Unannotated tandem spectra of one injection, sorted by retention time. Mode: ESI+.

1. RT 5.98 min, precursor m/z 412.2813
strong (>30%): 357.279
medium (5-30%): 161.133 195.138 215.179 221.155 247.169 339.268 358.282
weak (<5%): 175.148 395.226

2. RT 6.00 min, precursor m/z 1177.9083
strong (>30%): 357.279 375.290 785.593 786.597
medium (5-30%): 358.283 376.293 393.300 767.582 768.584 787.601

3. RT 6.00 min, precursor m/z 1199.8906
strong (>30%): 415.282 807.575 808.579
medium (5-30%): 413.266 414.269 416.286 433.294 805.560 809.581
weak (<5%): 434.296

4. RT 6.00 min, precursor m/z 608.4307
strong (>30%): 357.279 358.283
medium (5-30%): 339.265 402.259 410.257 411.266 411.768 412.272 447.242 449.256

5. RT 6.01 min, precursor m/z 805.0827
strong (>30%): 413.266 415.282
medium (5-30%): 357.279 414.270 416.285 433.292 607.412 607.915 608.419 608.921

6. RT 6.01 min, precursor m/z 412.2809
strong (>30%): 357.279
medium (5-30%): 147.118 221.153 247.168 337.254 339.269 355.265 356.268 358.282
weak (<5%): 275.198

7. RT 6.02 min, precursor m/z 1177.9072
strong (>30%): 357.279 375.290 785.591 786.595
medium (5-30%): 358.281 376.294 393.297 767.581 783.577 787.605

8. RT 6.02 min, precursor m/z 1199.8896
strong (>30%): 413.267 415.282 807.574 808.578
medium (5-30%): 414.270 416.286 433.292 805.557 806.565 809.581

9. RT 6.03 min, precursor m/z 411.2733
strong (>30%): 357.279 358.283
medium (5-30%): 95.086 175.148 337.251 338.258 339.267 355.263 356.266 409.341

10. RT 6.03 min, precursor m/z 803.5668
strong (>30%): 413.266 415.282
medium (5-30%): 357.279 408.311 414.270 416.286 433.295 607.411 608.419 608.922

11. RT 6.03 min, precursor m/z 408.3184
strong (>30%): 355.262 357.279
medium (5-30%): 121.100 135.117 147.116 149.132 161.132 175.150 261.185 337.255

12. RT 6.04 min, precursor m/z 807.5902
strong (>30%): 413.267 415.282
medium (5-30%): 357.279 414.270 416.285 433.293
weak (<5%): 417.287 434.296 608.420 608.918

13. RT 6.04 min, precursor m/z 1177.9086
strong (>30%): 357.279 375.289 785.594 786.594
medium (5-30%): 358.282 376.293 767.583 768.585 783.578 787.600

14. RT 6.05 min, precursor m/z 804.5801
strong (>30%): 413.266 415.282
medium (5-30%): 357.278 414.269 416.285 433.295 608.421 608.924
weak (<5%): 408.312 409.316

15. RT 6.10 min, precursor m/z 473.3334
strong (>30%): 306.279
medium (5-30%): 153.096 227.178 355.216 430.245 447.240 448.238 470.353 471.310 471.364

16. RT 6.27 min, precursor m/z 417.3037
strong (>30%): 106.050 116.034 145.061 237.222
medium (5-30%): 71.085 97.102 107.087 111.081 146.062 266.247

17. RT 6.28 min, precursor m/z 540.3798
strong (>30%): 120.081 166.086 321.255 339.271 504.344
medium (5-30%): 147.115 203.143 297.261 483.241 505.353

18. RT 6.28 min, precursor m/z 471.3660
strong (>30%): 453.349 454.351
medium (5-30%): 80.948 85.029 122.096 133.098 144.103 183.065 243.147 455.352

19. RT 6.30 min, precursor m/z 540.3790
strong (>30%): 120.081 166.086 339.269
medium (5-30%): 167.090 211.152 213.164 229.160 321.257 504.350 505.354

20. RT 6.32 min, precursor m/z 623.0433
strong (>30%): 477.989 540.007 558.016
medium (5-30%): 269.936 331.958 393.975 413.978 415.970 455.985 475.993

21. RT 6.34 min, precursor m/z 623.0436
strong (>30%): 477.991 540.007
medium (5-30%): 331.953 393.969 413.978 415.972 455.988 475.996 541.006 558.018

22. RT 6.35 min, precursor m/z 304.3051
strong (>30%): 91.054 212.235
medium (5-30%): 58.066 92.058 130.889 304.301

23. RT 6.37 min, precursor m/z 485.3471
strong (>30%): 425.315 467.327 468.330
medium (5-30%): 105.071 407.304 426.319 449.317 450.320 469.294 469.337

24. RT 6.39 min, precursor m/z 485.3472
strong (>30%): 425.314 467.328 468.329
medium (5-30%): 137.071 159.117 303.232 407.303 426.320 449.316 450.315

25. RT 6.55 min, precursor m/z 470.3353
strong (>30%): 85.028
medium (5-30%): 91.054 93.069 95.085 105.071 117.070 119.084 129.070 131.083 133.101

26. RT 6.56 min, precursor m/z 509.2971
strong (>30%): 217.061 231.031 368.214 427.280 453.299 489.166

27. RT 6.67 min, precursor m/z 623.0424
strong (>30%): 477.988 540.006 558.017
medium (5-30%): 351.960 393.972 413.978 415.974 455.986 475.994 541.012

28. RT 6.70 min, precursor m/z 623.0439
strong (>30%): 477.989 540.008 558.017
medium (5-30%): 331.957 393.970 413.977 415.976 455.989 475.995 541.005

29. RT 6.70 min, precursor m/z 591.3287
strong (>30%): 180.101 301.155
medium (5-30%): 142.938 273.163 299.137 302.157 303.173 466.238 588.410 589.413

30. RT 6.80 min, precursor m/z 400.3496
strong (>30%): 85.028
medium (5-30%): 83.086 86.031 107.085 109.102 119.088 121.099 144.102 149.129 341.286

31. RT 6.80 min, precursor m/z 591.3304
strong (>30%): 180.102 301.157 303.169
medium (5-30%): 124.077 299.142 302.158 466.230
weak (<5%): 181.104 304.169 524.234

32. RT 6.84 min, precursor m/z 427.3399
strong (>30%): 85.027 137.097 144.102 177.094 192.094 220.934 249.194 355.211 412.273 425.292

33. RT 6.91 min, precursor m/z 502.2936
strong (>30%): 415.253 433.263 451.273
medium (5-30%): 397.241 416.256 434.266 452.276
weak (<5%): 398.251 453.276 469.290

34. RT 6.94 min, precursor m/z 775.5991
strong (>30%): 399.288
medium (5-30%): 359.294 400.290 755.527
weak (<5%): 341.285 360.297 401.294 415.254 756.533 773.533

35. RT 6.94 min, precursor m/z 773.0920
strong (>30%): 399.287
medium (5-30%): 359.294 360.298 400.290 755.530
weak (<5%): 357.277 394.332 401.294 557.413 756.532

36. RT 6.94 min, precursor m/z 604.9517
strong (>30%): 359.295 360.300
medium (5-30%): 83.085 177.163 195.136 249.185 341.281 357.278 415.250 433.262

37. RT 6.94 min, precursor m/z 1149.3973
strong (>30%): 399.287 772.575 773.080 775.588
medium (5-30%): 400.289 401.291 587.936 773.578 774.087 776.590

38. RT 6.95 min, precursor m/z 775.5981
strong (>30%): 399.287
medium (5-30%): 359.295 400.291 401.292 755.527
weak (<5%): 360.298 415.256 433.267 756.537 773.544

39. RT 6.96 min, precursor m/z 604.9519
strong (>30%): 359.296
medium (5-30%): 83.087 149.129 341.287 357.282 360.300 397.240 415.259 433.262 602.324

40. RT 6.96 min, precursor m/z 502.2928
strong (>30%): 415.253 433.263 451.273
medium (5-30%): 397.241 398.247 416.256 434.266 452.274
weak (<5%): 469.279 499.376

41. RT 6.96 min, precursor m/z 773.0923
strong (>30%): 399.287
medium (5-30%): 359.293 360.299 394.330 400.291 755.526
weak (<5%): 163.148 557.414 756.534 771.490

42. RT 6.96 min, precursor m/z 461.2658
strong (>30%): 397.246 415.252 433.260 451.274
medium (5-30%): 398.246 399.253 403.262 416.253 434.267 452.275

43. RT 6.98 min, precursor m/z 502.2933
strong (>30%): 397.244 415.253 433.262 451.272 452.275
medium (5-30%): 124.039 398.242 416.256 434.265 469.283

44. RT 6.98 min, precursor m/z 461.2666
strong (>30%): 397.240 415.251 416.256 433.264 434.265 451.273 452.277
medium (5-30%): 109.101 398.248 453.288

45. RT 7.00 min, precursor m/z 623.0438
strong (>30%): 477.991 540.006 558.015
medium (5-30%): 331.952 393.972 413.975 415.969 455.990 475.997 541.009

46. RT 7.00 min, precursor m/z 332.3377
strong (>30%): 91.054 240.269
medium (5-30%): 92.059 202.139 241.272
weak (<5%): 58.065

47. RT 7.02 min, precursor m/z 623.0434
strong (>30%): 477.989 540.006
medium (5-30%): 393.973 413.976 415.972 455.984 475.994 478.988 541.006 558.018

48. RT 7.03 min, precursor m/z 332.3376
strong (>30%): 91.054 240.267
medium (5-30%): 92.057 332.333
weak (<5%): 189.051

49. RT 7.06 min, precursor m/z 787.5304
strong (>30%): 449.259 787.520
medium (5-30%): 413.237 414.232 431.249 432.255 450.257 785.471
weak (<5%): 357.278 415.236

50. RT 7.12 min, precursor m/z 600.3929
strong (>30%): 247.244 265.252 283.263 600.388
medium (5-30%): 139.112 163.147 213.192 227.205 284.267 536.380

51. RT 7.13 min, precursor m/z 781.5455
strong (>30%): 355.261 661.481
medium (5-30%): 133.089 137.053 345.233 356.260 449.188 484.314 681.486 683.467

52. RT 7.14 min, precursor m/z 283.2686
strong (>30%): 69.070 79.054 81.070 83.086 93.070 95.085 97.065 107.086 121.101 135.116

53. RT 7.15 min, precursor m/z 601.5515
strong (>30%): 247.242 265.253 283.263
medium (5-30%): 135.116 139.112 149.133 153.127 195.174 266.255 284.267

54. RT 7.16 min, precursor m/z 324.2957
strong (>30%): 67.054 79.055 81.070 93.069 95.086 109.101
medium (5-30%): 62.060 69.070 91.054 107.086

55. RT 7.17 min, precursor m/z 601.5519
strong (>30%): 247.242 265.253 283.264
medium (5-30%): 135.117 149.132 153.128 163.148 167.143 248.245 266.255

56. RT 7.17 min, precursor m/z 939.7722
strong (>30%): 639.488 640.491
medium (5-30%): 641.492
weak (<5%): 339.221 345.239 357.231 375.242 481.212 642.492 643.482

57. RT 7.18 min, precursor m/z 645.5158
strong (>30%): 345.237 346.272
medium (5-30%): 324.290 347.276
weak (<5%): 133.086 306.281 319.221 323.146 325.293 348.280

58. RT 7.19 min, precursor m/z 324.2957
strong (>30%): 67.054 79.054 81.070 95.085
medium (5-30%): 62.060 91.053 93.070 107.085 109.101 306.278

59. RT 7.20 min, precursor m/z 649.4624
strong (>30%): 346.273
medium (5-30%): 324.289 345.239 347.245 347.275 353.193
weak (<5%): 265.114 325.161 325.294 329.163

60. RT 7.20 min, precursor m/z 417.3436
strong (>30%): 137.059
medium (5-30%): 138.063 151.075 175.073 177.091 321.212 339.220 357.235
weak (<5%): 83.084 191.107

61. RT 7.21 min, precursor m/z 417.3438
strong (>30%): 137.059
medium (5-30%): 69.069 109.065 138.062 177.092 321.214 339.222 357.227
weak (<5%): 83.085 161.060

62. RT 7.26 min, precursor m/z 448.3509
strong (>30%): 120.081 166.086
medium (5-30%): 121.083 167.089
weak (<5%): 103.053 107.087 149.060 191.108 199.151 429.235

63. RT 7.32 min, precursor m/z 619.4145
strong (>30%): 321.239 477.990 540.006 558.015
medium (5-30%): 289.942 322.243 413.974 415.974 455.993 475.996

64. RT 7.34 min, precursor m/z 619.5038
strong (>30%): 321.241 477.989 540.005
medium (5-30%): 322.244 393.974 413.980 455.992 475.993 541.003 558.017

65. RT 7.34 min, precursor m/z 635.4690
strong (>30%): 337.206 355.215 373.227
medium (5-30%): 321.240 335.205 338.211 343.222 356.221 374.229
weak (<5%): 615.416

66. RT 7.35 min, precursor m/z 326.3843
strong (>30%): 186.221
medium (5-30%): 184.206 187.226
weak (<5%): 107.086

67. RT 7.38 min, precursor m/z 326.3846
strong (>30%): 186.222
medium (5-30%): 184.205 187.226
weak (<5%): 71.085 85.102 96.085 185.210

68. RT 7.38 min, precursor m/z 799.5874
strong (>30%): 355.264
medium (5-30%): 356.267 357.272 373.272 709.518 727.529
weak (<5%): 337.255 353.249 728.533 745.534

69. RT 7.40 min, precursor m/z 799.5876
strong (>30%): 355.264
medium (5-30%): 337.253 356.268 373.272 727.526 728.530 745.546
weak (<5%): 353.248 357.269 709.519

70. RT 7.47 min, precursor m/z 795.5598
strong (>30%): 355.263
medium (5-30%): 89.060 133.087 177.111 179.110 181.021 356.261 373.272 610.298 727.524

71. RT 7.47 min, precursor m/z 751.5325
strong (>30%): 283.256 357.286 471.339 605.791 643.234

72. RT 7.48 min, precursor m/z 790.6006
strong (>30%): 89.058 133.085 177.111 226.952 321.255 441.308 591.357 688.960 752.964 790.591

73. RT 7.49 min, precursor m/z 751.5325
strong (>30%): 203.192 264.470 384.261

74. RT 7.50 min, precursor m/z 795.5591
strong (>30%): 157.095 355.271 356.268 505.332
medium (5-30%): 251.172 655.395

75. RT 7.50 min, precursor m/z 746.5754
strong (>30%): 133.085 177.111 547.329
medium (5-30%): 158.965 599.786

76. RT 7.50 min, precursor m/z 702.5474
strong (>30%): 89.060 133.085
medium (5-30%): 177.112 699.428

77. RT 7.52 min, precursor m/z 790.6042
strong (>30%): 89.060 133.086 221.136 283.265 306.276 591.363 752.946
medium (5-30%): 216.922 262.923 787.476

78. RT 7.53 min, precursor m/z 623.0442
strong (>30%): 540.006 619.440 620.443
medium (5-30%): 393.969 415.972 455.983 475.992 477.991 558.017 621.450

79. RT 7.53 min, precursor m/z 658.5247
strong (>30%): 89.060 133.086 177.113 459.278
medium (5-30%): 346.050 462.182 656.519

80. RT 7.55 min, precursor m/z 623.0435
strong (>30%): 477.988 540.008 558.019 619.440 620.443
medium (5-30%): 393.970 415.972 455.988 475.995 621.451

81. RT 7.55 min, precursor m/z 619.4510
strong (>30%): 477.990 540.005
medium (5-30%): 331.956 353.956 393.972 413.977 415.972 455.985 475.992 558.016

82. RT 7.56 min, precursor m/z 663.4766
strong (>30%): 304.034 339.295 420.857

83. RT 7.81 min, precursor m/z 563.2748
strong (>30%): 563.267
weak (<5%): 301.231 359.304 490.235 504.252

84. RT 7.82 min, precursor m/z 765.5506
strong (>30%): 355.261

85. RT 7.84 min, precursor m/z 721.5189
strong (>30%): 721.510
medium (5-30%): 133.084
weak (<5%): 311.303 380.231

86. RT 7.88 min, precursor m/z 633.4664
strong (>30%): 80.948 125.099 133.087 299.206 302.142 353.228

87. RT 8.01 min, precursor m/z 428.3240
strong (>30%): 120.080
medium (5-30%): 95.086 121.086 131.046 149.131 166.087
weak (<5%): 103.054 122.059 203.104 263.245

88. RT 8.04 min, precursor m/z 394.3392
strong (>30%): 86.096 132.102
medium (5-30%): 69.071 81.069 109.100 123.116 133.100 175.146 319.198 337.206

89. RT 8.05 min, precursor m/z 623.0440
strong (>30%): 477.987 540.008
medium (5-30%): 331.953 343.193 393.971 415.974 455.988 475.993 541.008 558.016

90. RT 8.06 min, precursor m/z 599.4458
strong (>30%): 319.195 337.205
medium (5-30%): 320.200 325.212 338.208 355.215
weak (<5%): 191.063 339.221

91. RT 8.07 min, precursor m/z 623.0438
strong (>30%): 477.991 540.007
medium (5-30%): 331.953 393.971 413.978 415.973 455.989 475.993 541.004 558.018

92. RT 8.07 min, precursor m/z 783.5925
strong (>30%): 355.264
medium (5-30%): 337.252 356.264 357.278 373.271
weak (<5%): 358.277 711.543 729.542 730.546 747.558

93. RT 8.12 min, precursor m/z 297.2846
strong (>30%): 69.070 79.054 81.070 83.085 93.070 95.085 97.065 107.085 121.101 135.116

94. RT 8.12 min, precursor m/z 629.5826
strong (>30%): 247.242 265.252 297.279
medium (5-30%): 135.116 149.132 248.247 266.256 298.282 319.195 337.207

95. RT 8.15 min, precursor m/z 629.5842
strong (>30%): 247.242 265.252 297.277
medium (5-30%): 135.119 149.132 165.162 298.283 319.202 337.208 338.209

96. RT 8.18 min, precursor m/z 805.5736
strong (>30%): 80.948 216.925

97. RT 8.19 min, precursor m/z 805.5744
strong (>30%): 306.282 337.266 355.260 357.277 373.266 431.275

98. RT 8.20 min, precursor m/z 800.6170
strong (>30%): 355.265
medium (5-30%): 125.061 357.280 358.277 373.265 375.289 729.553 730.542 765.579

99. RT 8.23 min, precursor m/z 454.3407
strong (>30%): 120.081
medium (5-30%): 93.071 103.056 121.083 166.087 173.019
weak (<5%): 95.085 105.042 131.086 135.114

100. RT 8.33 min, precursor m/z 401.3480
strong (>30%): 137.060
medium (5-30%): 109.065 120.081 138.064 149.097 163.075 177.089
weak (<5%): 69.070 178.093 191.104

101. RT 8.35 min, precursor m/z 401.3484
strong (>30%): 137.060
medium (5-30%): 109.065 120.080 138.065 163.075 177.091 191.105
weak (<5%): 121.066 135.078 151.074

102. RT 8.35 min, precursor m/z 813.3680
strong (>30%): 150.999 257.028 459.272 477.279 519.293 579.312 580.313
medium (5-30%): 437.293 478.283 520.289

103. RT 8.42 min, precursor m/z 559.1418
strong (>30%): 223.065 225.057 285.013 287.007 299.063 301.060 355.066 357.067
medium (5-30%): 226.063 365.306

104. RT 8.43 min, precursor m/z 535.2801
strong (>30%): 223.062 225.041 266.997 285.008 299.066 355.070 356.069 447.223 507.277
medium (5-30%): 506.234

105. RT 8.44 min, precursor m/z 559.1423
strong (>30%): 223.065 225.059 226.065 227.042 283.054 287.006 301.059 355.070 356.066 357.070

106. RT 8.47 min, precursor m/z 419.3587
strong (>30%): 137.060 177.092
medium (5-30%): 121.062 138.062 144.996 163.073 184.889 191.106 192.106
weak (<5%): 115.060

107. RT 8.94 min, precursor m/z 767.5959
strong (>30%): 357.280 358.280
medium (5-30%): 221.151 243.209 339.266 340.272 355.264
weak (<5%): 135.115 215.178 247.169

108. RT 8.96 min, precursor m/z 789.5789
strong (>30%): 358.280 397.283

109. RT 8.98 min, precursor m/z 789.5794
strong (>30%): 357.284 358.285 359.284 397.275 477.322 787.551
medium (5-30%): 256.819

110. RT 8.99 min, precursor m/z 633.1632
strong (>30%): 223.064 301.063 355.067 356.071 357.067 358.067
medium (5-30%): 123.038 167.056 371.102 373.098

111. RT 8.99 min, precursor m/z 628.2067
strong (>30%): 285.013 299.063 355.070 356.072
medium (5-30%): 223.066 224.066 281.051 357.065 359.031 371.100

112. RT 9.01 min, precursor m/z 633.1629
strong (>30%): 223.062 225.042 285.009 286.011 287.006 299.065 301.060 355.068 356.068 357.064

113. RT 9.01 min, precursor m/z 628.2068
strong (>30%): 223.063 285.009 299.064 355.070 356.071
medium (5-30%): 225.043 266.997 357.070 359.028 371.100

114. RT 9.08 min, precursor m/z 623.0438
strong (>30%): 477.988 540.005 558.018
medium (5-30%): 168.002 331.957 393.970 413.978 455.988 475.993 541.012

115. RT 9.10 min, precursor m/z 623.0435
strong (>30%): 477.988 540.007 558.016
medium (5-30%): 331.952 393.970 413.978 415.971 455.990 475.993 541.007

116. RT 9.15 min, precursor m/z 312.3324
strong (>30%): 83.086 88.076 102.091
medium (5-30%): 85.104 107.087 111.080 138.983 153.074 218.875

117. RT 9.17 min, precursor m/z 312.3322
strong (>30%): 58.064 69.069 74.062 86.060 88.076 95.083 102.094 116.105

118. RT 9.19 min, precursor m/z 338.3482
strong (>30%): 69.070 81.070 83.086 93.070 95.085 97.101 100.075 107.086 121.101 135.117

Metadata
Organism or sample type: Homo sapiens
Acquired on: maXis
Preparation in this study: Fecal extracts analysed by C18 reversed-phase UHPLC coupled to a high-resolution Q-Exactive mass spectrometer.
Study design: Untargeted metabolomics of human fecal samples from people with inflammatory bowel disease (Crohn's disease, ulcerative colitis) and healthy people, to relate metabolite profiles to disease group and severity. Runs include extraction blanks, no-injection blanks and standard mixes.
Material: feces
Clinical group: Crohn's disease
Data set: IBD Severity Part 2 Human Samples
Accession: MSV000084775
